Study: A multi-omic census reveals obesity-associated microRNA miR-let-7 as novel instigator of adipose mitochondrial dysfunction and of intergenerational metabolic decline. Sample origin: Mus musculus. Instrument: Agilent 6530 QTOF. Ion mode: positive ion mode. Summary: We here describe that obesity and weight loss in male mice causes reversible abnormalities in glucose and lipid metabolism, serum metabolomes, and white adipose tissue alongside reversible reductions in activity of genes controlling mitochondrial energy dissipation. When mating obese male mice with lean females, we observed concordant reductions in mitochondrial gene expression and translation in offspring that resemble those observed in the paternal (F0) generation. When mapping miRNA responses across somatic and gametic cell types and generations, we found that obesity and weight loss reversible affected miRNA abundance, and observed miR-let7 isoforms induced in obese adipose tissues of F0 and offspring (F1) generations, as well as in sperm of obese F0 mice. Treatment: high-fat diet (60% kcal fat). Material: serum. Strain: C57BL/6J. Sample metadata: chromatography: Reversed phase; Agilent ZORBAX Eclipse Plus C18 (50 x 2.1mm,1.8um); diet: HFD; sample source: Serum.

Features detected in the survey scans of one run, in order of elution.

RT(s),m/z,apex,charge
466,294.939,6.8e2,-
466,130.159,3.8e3,-
467,766.524,9.8e2,-
467,257.301,8.7e2,-
467,227.125,1.8e3,-
467,145.112,7.5e2,-
467,184.987,9.1e2,-
468,342.369,1.6e3,-
468,276.168,1.0e3,-
468,128.150,8.1e2,-
468,251.046,3.5e3,-
468,385.160,7.6e2,-
469,417.298,1.4e3,-
469,455.309,1.2e3,-
469,261.130,1.1e3,-
469,352.333,7.6e2,-
469,685.436,7.0e2,-
469,644.486,6.8e2,-
470,455.301,9.5e2,-
470,257.304,1.0e3,-
470,600.466,9.2e2,1
470,471.265,8.7e2,-
470,242.923,7.1e2,-
471,336.310,1.2e3,-
471,473.330,1.1e3,-
471,501.155,8.0e2,-
471,217.103,1.1e3,-
471,381.337,9.4e2,-
471,147.981,8.4e2,-
471,469.394,8.3e2,-
471,226.951,2.9e3,-
471,424.357,2.9e3,1
471,512.408,1.8e3,1
471,600.459,8.1e2,-
472,430.912,8.5e2,-
472,386.295,8.2e2,-
472,424.362,2.7e3,-
472,429.313,2.2e3,-
472,732.538,1.5e3,-
472,195.119,9.9e2,-
472,512.415,1.6e3,1
472,363.307,1.2e3,-
472,294.935,7.3e2,-
472,737.495,7.0e2,-
473,420.211,3.6e3,-
473,103.131,1.1e3,-
473,471.273,7.0e2,-
473,436.191,1.3e3,-
473,468.390,2.4e3,-
474,385.289,3.0e3,-
474,380.333,2.9e3,-
474,688.515,2.1e3,1
474,943.980,1.4e3,-
474,685.427,7.7e2,-
474,195.123,1.1e3,-
474,417.290,9.5e2,-
474,455.304,9.2e2,-
474,394.344,7.8e2,-
474,147.981,8.8e2,-
474,273.164,8.3e2,-
474,383.202,7.0e2,-
475,413.233,1.1e3,-
475,64.081,7.9e2,-
475,644.489,3.1e3,1
475,406.205,1.6e3,-
475,124.086,6.8e2,-
475,227.122,1.2e3,-
475,485.186,1.1e3,-
475,350.327,8.2e2,-
475,878.471,7.0e2,-
475,498.892,7.0e2,-
475,649.439,7.0e2,-
476,294.177,1.1e3,-
476,509.284,8.0e2,-
476,355.277,7.6e2,-
476,600.462,3.2e3,1
476,217.100,1.3e3,-
476,605.423,9.0e2,1
476,430.905,8.4e2,-
476,455.296,8.3e2,-
476,362.926,7.2e2,-
476,605.413,1.2e3,1
476,399.302,7.1e2,-
477,293.171,3.8e3,-
477,158.960,1.1e3,-
477,405.290,7.6e2,-
477,90.977,2.6e3,-
477,340.356,1.9e3,-
477,561.392,1.3e3,-
477,834.444,9.2e2,1
477,664.449,8.0e2,-
478,427.245,2.1e3,-
478,485.197,9.3e2,-
478,127.108,8.0e2,-
478,533.341,7.8e2,-
478,638.449,7.2e2,-
478,327.379,4.0e3,-
478,101.079,2.5e3,-
478,513.420,1.7e3,-
478,443.219,1.2e3,-
478,501.164,9.9e2,-
479,143.033,2.9e3,-
479,471.272,7.7e2,-
479,473.345,2.4e3,-
479,480.231,1.3e3,-
479,294.183,1.2e3,-
479,448.345,9.1e2,-
479,459.278,8.9e2,-
479,239.151,8.9e2,-
479,878.480,8.3e2,-
479,746.413,7.7e2,-
479,445.290,1.3e3,-
479,766.529,1.1e3,-
479,195.122,1.0e3,-
480,357.239,3.6e3,1
480,429.319,3.5e3,-
480,401.268,2.0e3,1
480,943.991,1.9e3,-
480,407.335,1.5e3,-
480,590.427,6.9e2,-
480,276.170,1.5e3,-
480,184.984,1.3e3,-
480,810.555,7.4e2,-
480,585.396,7.2e2,-
480,57.070,1.8e3,-
480,121.139,1.5e3,-
480,391.284,1.4e3,-
480,195.127,1.0e3,-
480,659.481,1.0e3,-
480,435.333,8.5e2,-
480,941.695,7.0e2,-
480,894.485,6.8e2,1
481,663.450,2.0e3,1
481,350.328,1.3e3,-
481,352.336,1.1e3,-
481,607.263,1.1e3,-
481,85.101,4.0e3,-
481,158.154,2.4e3,-
481,114.067,1.8e3,-
481,480.235,1.6e3,1
481,417.298,1.3e3,1
481,167.033,1.2e3,-
481,394.352,1.3e3,-
481,121.170,8.7e2,-
481,834.452,7.0e2,-
481,790.433,6.8e2,-
482,447.346,2.7e3,1
482,615.451,1.3e3,2
482,722.498,1.0e3,-
482,678.469,8.0e2,-
482,637.467,7.5e2,-
482,861.606,9.2e2,-
482,438.376,8.9e2,-
482,685.433,8.6e2,-
483,391.287,1.1e3,-
484,861.614,1.0e3,-
484,405.300,9.5e2,-
484,448.351,7.3e2,-
484,941.692,7.1e2,-
484,678.476,7.1e2,-
485,429.311,9.6e2,-
485,294.940,1.1e3,-
485,217.106,1.5e3,-
485,394.350,8.7e2,-
486,261.132,1.5e3,-
486,634.875,1.0e3,-
486,702.866,7.4e2,-
486,136.052,7.0e2,-
486,391.283,9.3e2,-
486,352.332,9.1e2,-
486,341.263,1.0e3,-
486,766.520,8.0e2,-
487,678.466,7.7e2,1
487,101.077,1.4e3,-
487,114.064,7.9e2,-
488,394.340,6.8e2,-
488,417.293,8.9e2,-
488,485.185,1.6e3,-
488,276.164,8.2e2,-
488,158.151,7.3e2,-
489,634.869,2.0e3,1
489,498.896,2.6e3,-
489,104.106,2.6e3,-
489,702.857,1.6e3,1
489,838.831,1.6e3,-
489,271.150,7.1e2,-
490,1042.789,8.7e2,-
490,624.840,7.4e2,-
490,430.910,3.1e3,-
490,566.884,2.4e3,-
490,770.841,1.6e3,-
490,509.279,1.3e3,-
490,906.813,1.3e3,-
490,216.921,1.1e3,-
490,941.698,8.9e2,1
490,998.694,8.0e2,-
490,362.923,3.2e3,-
490,997.676,1.2e3,-
490,399.305,1.1e3,-
490,983.700,1.1e3,-
490,64.103,9.9e2,-
490,974.796,9.8e2,-
490,420.878,8.8e2,-
490,270.974,7.0e2,-
491,135.001,1.2e3,-
491,899.430,2.3e3,1
491,305.155,9.7e2,-
491,727.452,7.4e2,-
492,455.303,1.8e3,-
492,379.914,1.5e3,-
492,447.899,1.4e3,-
492,305.152,1.1e3,-
492,663.459,1.1e3,-
492,175.952,2.6e3,-
492,311.928,1.6e3,-
492,122.055,1.2e3,-
492,396.905,1.0e3,-
492,815.506,8.2e2,-
492,331.205,7.1e2,-
492,227.123,2.8e3,1
492,413.894,1.9e3,-
492,328.917,1.5e3,-
493,260.931,2.9e3,-
493,277.920,2.4e3,-
493,181.948,1.9e3,-
493,247.883,1.7e3,-
493,439.818,1.5e3,-
493,685.426,1.3e3,-
493,619.430,9.2e2,-
493,162.905,3.9e3,-
494,261.129,2.8e3,-
494,165.924,1.5e3,-
494,575.406,1.5e3,-
494,233.911,1.4e3,-
494,173.077,1.2e3,-
494,427.243,1.1e3,-
494,259.942,9.5e2,-
494,82.944,2.6e3,-
494,399.301,2.2e3,-
494,399.306,2.2e3,-
494,355.278,1.9e3,-
494,218.919,1.7e3,-
494,901.421,1.7e3,-
494,487.353,1.5e3,1
494,284.907,1.3e3,-
494,531.381,1.2e3,1
495,488.871,1.5e3,-
495,902.412,8.3e2,-
495,941.696,7.7e2,1
495,379.111,3.2e3,-
495,447.099,2.2e3,-
495,420.883,1.8e3,-
495,692.829,1.4e3,-
495,624.842,1.4e3,-
495,760.819,1.3e3,-
495,515.084,1.2e3,-
495,964.778,1.0e3,-
495,1032.763,7.7e2,-
495,343.129,3.7e3,-
495,104.106,2.6e3,-
495,411.115,2.1e3,-
495,896.791,1.1e3,-
495,118.121,8.3e2,-
495,583.071,7.8e2,-
495,683.064,7.0e2,-
496,194.116,1.3e3,-
496,839.837,1.1e3,1
496,703.862,9.2e2,1
496,1008.810,1.1e3,-
496,997.694,8.4e2,-
497,215.126,3.4e3,-
497,446.889,1.5e3,-
497,1043.802,1.0e3,1
497,854.814,9.7e2,-
497,355.286,8.7e2,-
497,650.851,1.0e3,-
497,355.154,1.0e3,-
497,990.790,7.5e2,-
498,765.071,1.6e3,-
498,378.904,1.1e3,-
498,969.032,1.1e3,1
498,582.866,1.0e3,-
498,1037.018,8.9e2,1
498,310.913,8.5e2,-
498,990.780,7.9e2,-
498,493.121,4.1e3,1
498,561.111,2.9e3,1
498,629.098,2.5e3,-
498,697.084,2.3e3,1
498,922.797,1.2e3,1
498,718.841,1.1e3,-
498,582.859,1.0e3,-
498,431.916,1.0e3,-
498,833.059,1.6e3,-
498,901.047,1.0e3,1
498,691.307,9.4e2,-
498,106.950,9.0e2,-
498,759.286,8.1e2,-
499,378.898,1.1e3,-
499,567.892,7.1e2,1
499,526.434,8.3e2,-
499,373.125,7.8e2,-
499,422.325,6.9e2,-
499,391.288,6.9e2,-
499,535.157,6.8e2,-
499,242.926,3.3e3,-
499,399.180,2.8e3,-
499,467.173,8.2e2,-
499,394.347,7.3e2,-
500,149.128,1.4e3,-
500,118.122,7.4e2,-
500,339.158,1.9e3,-
500,273.169,1.7e3,-
500,475.135,8.6e2,-
500,421.221,3.2e3,1
500,443.206,1.7e3,-
501,439.152,3.8e3,1
501,507.139,2.5e3,1
501,575.127,1.8e3,-
501,145.080,1.1e3,-
501,514.875,1.1e3,-
501,711.097,1.0e3,-
501,182.190,2.1e3,-
501,643.112,1.3e3,-
501,465.251,1.1e3,-
501,460.295,1.0e3,-
501,387.142,8.3e2,-
501,186.008,7.3e2,-
501,434.202,1.4e3,-
501,356.352,1.3e3,-
501,200.237,1.3e3,-
501,331.210,1.3e3,-
501,178.121,1.0e3,-
501,922.793,6.9e2,-
502,342.373,4.3e3,1
502,304.299,3.4e3,1
502,274.274,2.6e3,-
502,298.347,1.5e3,-
502,380.335,7.5e2,-
502,332.332,1.5e3,-
502,230.249,1.5e3,-
502,272.261,1.1e3,-
502,478.320,9.2e2,-
502,106.085,8.1e2,-
503,121.140,1.4e3,-
503,122.054,2.4e3,-
503,430.382,8.2e2,-
504,118.086,1.3e3,-
504,195.122,7.9e2,-
504,614.483,7.4e2,-
504,85.101,2.6e3,-
504,894.484,1.2e3,1
504,900.440,8.7e2,-
504,128.151,7.9e2,-
505,114.067,1.1e3,-
505,270.977,7.6e2,-
505,514.878,7.3e2,-
505,860.613,2.0e3,-
505,443.310,1.5e3,-
505,405.302,7.0e2,-
505,915.414,8.2e2,-
505,664.456,7.9e2,-
505,393.299,7.2e2,-
505,456.309,6.9e2,-
506,974.816,1.0e3,-
506,526.433,9.9e2,-
506,570.461,8.0e2,-
506,426.320,7.8e2,-
506,389.398,7.4e2,-
506,149.123,6.8e2,-
506,859.605,3.5e3,-
506,150.027,1.2e3,-
506,100.157,9.6e2,-
506,678.480,7.2e2,-
506,335.223,1.1e3,-
506,294.181,8.5e2,-
507,458.280,1.8e3,-
507,482.407,9.9e2,-
507,399.303,8.3e2,-
507,195.126,7.0e2,-
507,71.086,3.7e3,-
507,391.289,1.2e3,-
507,438.378,1.2e3,-
508,861.611,6.9e2,-
508,350.323,6.8e2,-
508,417.303,1.4e3,-
508,471.266,7.2e2,-
508,217.104,1.3e3,-
508,459.278,9.1e2,-
509,838.837,1.0e3,-
509,145.110,8.6e2,-
509,426.311,7.9e2,-
509,128.151,7.7e2,-
509,645.470,6.8e2,2
509,293.176,3.7e3,-
510,407.204,7.2e2,-
510,703.473,1.1e3,1
510,261.133,7.2e2,-
510,719.453,6.8e2,-
511,448.351,7.5e2,-
